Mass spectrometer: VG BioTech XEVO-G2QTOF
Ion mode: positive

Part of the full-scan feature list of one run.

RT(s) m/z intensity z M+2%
698 480.422 2.3e2 - -
698 326.375 1.7e2 - -
698 724.496 1.4e2 - -
699 130.158 6.3e2 - -
699 590.415 3.1e2 - -
699 458.336 3.0e2 - -
699 331.149 2.3e2 - -
699 941.633 2.1e2 - -
699 543.236 1.5e2 - -
699 422.307 1.5e2 - -
699 468.275 1.4e2 - -
699 419.374 1.3e2 - -
700 591.387 1.9e2 - -
700 251.182 1.7e2 - -
700 111.091 1.4e2 - -
701 593.277 3.6e2 1 -
701 254.157 3.5e2 - -
701 236.146 3.2e2 - -
701 112.086 1.9e2 - -
701 379.159 1.4e2 - -
701 59.062 1.4e2 - -
703 541.219 3.4e2 - -
703 507.205 3.0e2 - -
703 251.185 2.6e2 - -
703 187.129 1.9e2 - -
704 457.273 7.9e2 1 -
704 153.138 6.5e2 - -
704 507.223 3.2e2 - -
704 509.229 3.2e2 - -
704 399.191 2.3e2 - -
704 321.144 2.0e2 - -
704 385.198 1.6e2 - -
704 367.190 5.2e2 - -
704 721.497 4.0e2 - -
704 231.102 2.3e2 - -
704 279.096 2.0e2 - -
704 413.172 1.6e2 - -
704 237.145 1.5e2 - -
704 115.087 1.4e2 - -
705 721.480 4.5e2 - -
705 354.406 4.5e2 - -
705 677.481 2.4e2 - -
705 182.193 2.3e2 - -
705 189.960 1.7e2 - -
705 809.551 4.8e2 - -
705 351.195 4.5e2 - -
705 593.267 2.8e2 - -
705 336.198 1.8e2 - -
706 171.150 4.6e2 - -
706 242.283 3.6e2 - -
706 363.157 2.4e2 - -
706 122.923 2.0e2 - -
706 338.337 1.7e2 - -
707 102.091 2.0e2 - -
707 277.103 1.8e2 - -
707 637.393 3.4e2 - -
707 152.106 3.0e2 - -
707 233.082 2.6e2 - -
707 509.237 2.5e2 - -
707 369.201 1.4e2 - -
708 526.231 5.4e2 - -
708 637.416 4.7e2 - -
708 234.964 2.3e2 - -
708 457.328 1.7e2 - -
708 367.182 3.6e2 - -
709 381.162 2.7e2 - -
709 235.183 1.9e2 - -
709 809.539 1.8e2 - -
709 722.482 1.3e2 - -
709 353.209 3.4e2 - -
709 207.158 2.6e2 - -
709 429.242 2.5e2 - -
709 189.961 1.9e2 - -
710 335.200 5.0e2 - -
710 254.156 3.5e2 - -
710 507.214 3.4e2 1 34
710 236.142 3.2e2 - -
710 638.417 2.4e2 - -
710 347.181 1.9e2 - -
712 121.064 6.5e2 - -
712 284.333 2.0e2 - -
712 138.091 1.9e2 - -
712 224.166 1.4e2 - -
712 367.191 4.8e2 - -
712 799.157 1.9e2 - -
713 365.171 4.0e2 - -
713 381.170 3.0e2 - -
713 152.109 2.4e2 - -
713 853.562 2.0e2 - -
713 471.293 1.9e2 - -
713 353.202 1.9e2 - -
713 798.161 2.3e2 - -
713 351.181 2.3e2 - -
713 182.190 2.1e2 - -
713 279.098 2.0e2 - -
713 235.133 1.5e2 - -
714 349.176 5.6e2 - -
714 429.239 1.9e2 - -
714 235.177 1.6e2 - -
714 86.081 1.6e2 - -
715 233.078 3.1e2 - -
715 391.287 1.9e2 1 -
715 422.309 1.8e2 - -
715 542.225 1.3e2 - -
716 526.223 3.9e2 - -
716 122.925 2.5e2 - -
716 170.096 1.7e2 - -
716 526.310 1.6e2 - -
716 509.235 1.5e2 - -
716 677.454 1.4e2 - -
716 112.086 1.4e2 - -
716 527.249 1.3e2 - -
716 541.232 1.7e2 - -
716 129.067 1.5e2 - -
717 881.594 7.5e2 - -
717 335.196 5.3e2 - -
717 969.629 2.1e2 - -
717 331.159 1.8e2 - -
717 187.125 1.6e2 - -
717 809.549 1.5e2 - -
717 236.960 2.3e2 - -
717 509.244 1.6e2 - -
717 235.138 1.6e2 - -
717 413.186 1.4e2 - -
718 275.126 2.2e2 - -
718 969.668 2.0e2 - -
718 526.318 1.6e2 - -
718 505.309 1.4e2 - -
718 100.111 1.4e2 - -
720 838.566 3.4e2 - -
720 153.134 3.1e2 - -
720 122.929 1.4e2 - -
720 152.106 2.1e2 - -
720 353.216 2.1e2 - -
720 331.142 2.1e2 - -
720 860.657 2.0e2 - -
720 728.578 2.0e2 - -
720 926.599 1.9e2 - -
720 707.492 1.8e2 - -
720 685.562 1.6e2 - -
720 102.076 1.6e2 - -
720 482.299 1.6e2 - -
721 925.624 6.6e2 1 19
721 969.652 2.0e2 - -
721 793.539 8.6e2 1 25
721 882.594 4.8e2 1 -
721 750.524 4.7e2 1 -
721 662.470 4.3e2 1 -
721 191.961 2.2e2 - -
721 429.246 2.1e2 - -
721 336.207 1.4e2 - -
722 706.515 2.7e2 - -
722 236.143 2.5e2 - -
722 706.483 2.5e2 - -
722 138.089 2.0e2 - -
722 816.643 1.9e2 - -
722 772.641 1.6e2 - -
722 794.521 1.3e2 - -
722 573.413 5.5e2 1 -
722 728.591 3.4e2 - -
722 526.237 3.3e2 - -
722 684.563 2.9e2 - -
722 504.304 2.8e2 - -
722 926.646 2.6e2 - -
722 970.661 1.4e2 - -
723 661.469 9.0e2 - -
723 617.442 8.0e2 - -
723 793.566 4.0e2 - -
723 233.074 3.0e2 - -
723 149.024 1.6e2 - -
723 541.211 1.6e2 - -
724 596.517 3.8e2 1 -
724 640.527 2.1e2 - -
724 881.624 2.0e2 - -
724 663.482 1.5e2 - -
724 289.142 7.5e2 - -
724 335.202 4.7e2 - -
724 365.177 3.5e2 - -
724 552.482 2.1e2 - -
724 129.063 1.9e2 - -
724 527.250 1.7e2 - -
724 111.092 1.4e2 - -
725 881.588 7.7e2 - -
725 367.190 3.6e2 - -
725 925.608 3.3e2 - -
725 485.366 3.1e2 - -
725 182.187 2.7e2 - -
725 640.550 2.3e2 - -
725 925.647 1.9e2 - -
725 509.232 1.6e2 - -
725 347.190 1.5e2 - -
725 507.232 1.5e2 - -
725 529.391 4.3e2 1 -
725 705.483 4.1e2 - -
725 284.330 2.6e2 - -
725 235.185 1.8e2 - -
725 618.451 1.3e2 - -
726 750.536 2.2e2 - -
726 279.101 2.0e2 - -
726 224.166 1.4e2 - -
726 640.539 2.2e2 - -
726 413.176 2.1e2 - -
726 526.246 1.8e2 - -
728 124.087 6.2e2 - -
728 111.020 2.8e2 - -
728 365.158 2.4e2 - -
728 381.164 2.3e2 - -
728 661.457 2.2e2 - -
728 367.201 1.6e2 - -
728 102.071 1.6e2 - -
728 246.115 1.5e2 - -
728 375.220 1.4e2 - -
728 349.174 5.1e2 - -
728 171.147 3.7e2 - -
728 236.963 3.0e2 - -
728 793.519 1.9e2 - -
728 428.380 1.8e2 - -
728 381.173 1.5e2 - -
729 472.439 1.8e2 - -
729 337.207 1.7e2 - -
729 527.240 1.7e2 - -
730 234.962 3.5e2 - -
730 138.096 1.8e2 - -
730 365.175 4.2e2 1 -
730 429.238 2.5e2 - -
731 254.155 3.2e2 - -
731 399.178 1.4e2 - -
731 367.191 4.0e2 - -
731 289.134 3.5e2 - -
731 347.183 2.6e2 - -
731 170.095 2.0e2 - -
731 149.021 1.8e2 - -
731 103.954 1.6e2 - -
731 185.117 1.5e2 - -
732 236.144 4.2e2 - -
732 399.195 2.4e2 - -
732 247.116 1.7e2 - -
732 275.121 1.4e2 - -
732 207.155 2.3e2 - -
732 229.140 1.8e2 - -
733 881.597 1.7e2 - -
733 383.184 1.5e2 - -
733 465.322 4.9e2 - -
733 349.177 3.9e2 - -
733 354.412 3.8e2 - -
733 182.191 2.7e2 - -
733 338.337 2.1e2 - -
733 273.165 1.6e2 - -
733 523.210 1.5e2 - -
734 234.957 2.0e2 - -
734 284.333 2.0e2 - -
734 112.086 1.8e2 - -
734 381.167 1.5e2 - -
734 191.962 1.4e2 - -
734 289.150 3.3e2 - -
734 507.220 2.4e2 - -
735 289.139 7.4e2 - -
735 171.149 4.8e2 - -
735 541.211 3.1e2 - -
735 251.184 2.8e2 - -
735 415.191 1.7e2 - -
735 235.180 1.6e2 - -
735 765.510 1.4e2 - -
736 338.343 2.4e2 - -
736 526.239 2.1e2 - -
736 275.132 1.6e2 - -
736 366.174 1.5e2 - -
736 350.179 1.4e2 - -
737 233.075 2.8e2 - -
737 152.105 2.6e2 - -
737 422.305 1.7e2 - -
737 375.204 1.5e2 - -
737 371.257 1.3e2 - -
738 367.185 3.8e2 - -
738 235.183 2.1e2 - -
738 355.405 2.0e2 - -
738 166.121 1.4e2 - -
738 207.158 2.2e2 - -
738 189.959 2.1e2 - -
738 809.541 1.9e2 - -
738 347.180 1.9e2 - -
738 103.955 1.8e2 - -
739 354.407 6.0e2 - -
739 242.285 3.7e2 - -
739 124.084 3.7e2 - -
739 565.145 3.1e2 - -
739 231.098 2.8e2 - -
739 112.088 2.5e2 - -
739 351.202 2.3e2 - -
739 279.099 1.6e2 - -
739 381.162 1.5e2 - -
739 309.227 1.5e2 - -
740 338.339 1.5e2 - -
740 335.199 3.7e2 - -
740 353.209 2.3e2 - -
740 191.960 1.6e2 - -
740 234.963 4.6e2 - -
740 273.170 2.1e2 - -
740 102.077 1.4e2 - -
741 130.156 5.4e2 - -
742 363.147 2.5e2 - -
742 136.021 2.2e2 - -
742 326.376 1.4e2 - -
742 236.136 1.4e2 - -
742 182.191 3.3e2 - -
742 527.235 2.4e2 - -
742 275.122 2.4e2 - -
742 170.095 2.1e2 - -
742 565.135 1.4e2 - -
743 526.211 2.3e2 - -
743 331.149 1.5e2 - -
745 187.126 2.0e2 - -
745 731.131 1.3e2 - -
745 526.240 2.8e2 - -
745 189.958 1.9e2 - -
745 231.103 1.8e2 - -
745 103.129 1.7e2 - -
746 86.080 2.7e2 - -
746 152.107 2.6e2 - -
746 399.192 2.2e2 - -
746 251.181 1.6e2 - -
746 141.138 1.5e2 - -
747 233.078 2.0e2 - -
747 565.156 1.8e2 - -
747 527.217 1.8e2 - -
748 349.172 5.1e2 - -
748 254.156 3.7e2 - -
748 381.167 2.3e2 - -
748 399.180 2.0e2 - -
749 536.162 5.7e2 - -
749 139.911 1.5e2 - -
750 569.363 2.6e2 - -
750 429.238 2.3e2 - -
750 399.195 2.1e2 - -
750 593.271 1.4e2 - -
750 335.195 5.7e2 - -
750 537.167 3.0e2 - -
750 351.185 2.9e2 - -
750 538.160 2.2e2 1 -
750 336.051 1.4e2 - -
751 104.107 7.1e2 - -
751 536.170 4.8e2 - -
751 182.186 2.0e2 - -
751 102.073 1.9e2 - -
751 284.335 1.7e2 - -
751 542.220 1.6e2 - -
751 337.218 1.5e2 - -
751 560.096 2.2e2 - -
751 395.143 1.9e2 - -
751 275.121 1.5e2 - -
753 231.101 2.0e2 - -
754 349.177 5.3e2 - -
754 331.146 1.6e2 - -
754 129.064 2.8e2 - -
754 526.220 2.4e2 - -
754 381.165 2.0e2 - -
755 367.190 4.6e2 - -
755 317.138 1.8e2 - -
755 207.156 1.8e2 - -
755 102.091 1.7e2 - -
755 289.141 7.5e2 - -
755 207.159 2.6e2 - -
755 170.094 2.4e2 - -
755 122.922 1.9e2 - -
755 116.106 1.3e2 - -
756 236.962 4.7e2 - -
756 242.287 2.0e2 - -
756 251.187 1.7e2 - -
756 130.158 7.6e2 - -
756 236.145 4.2e2 - -
756 182.189 4.2e2 - -
756 367.182 2.7e2 - -
756 351.186 2.6e2 - -
756 413.182 1.9e2 - -
756 853.553 1.5e2 - -
756 295.216 1.4e2 - -
757 365.167 3.6e2 - -
757 136.020 2.2e2 - -
757 275.126 2.2e2 - -
757 399.194 2.1e2 - -
757 565.148 1.8e2 - -
757 86.079 1.6e2 - -
757 254.153 6.5e2 - -
757 353.206 4.4e2 - -
757 334.049 1.9e2 - -
757 350.177 1.5e2 - -
757 413.175 1.4e2 - -
757 141.136 1.3e2 - -
758 231.099 3.5e2 - -
758 124.091 1.6e2 - -
758 353.211 2.8e2 - -
758 527.230 2.6e2 - -
758 381.169 2.2e2 - -
758 279.093 2.1e2 - -
758 526.245 1.8e2 - -
758 103.133 1.8e2 - -
758 240.157 1.5e2 - -
759 347.183 2.1e2 - -
759 136.084 1.5e2 - -
759 526.228 3.8e2 - -
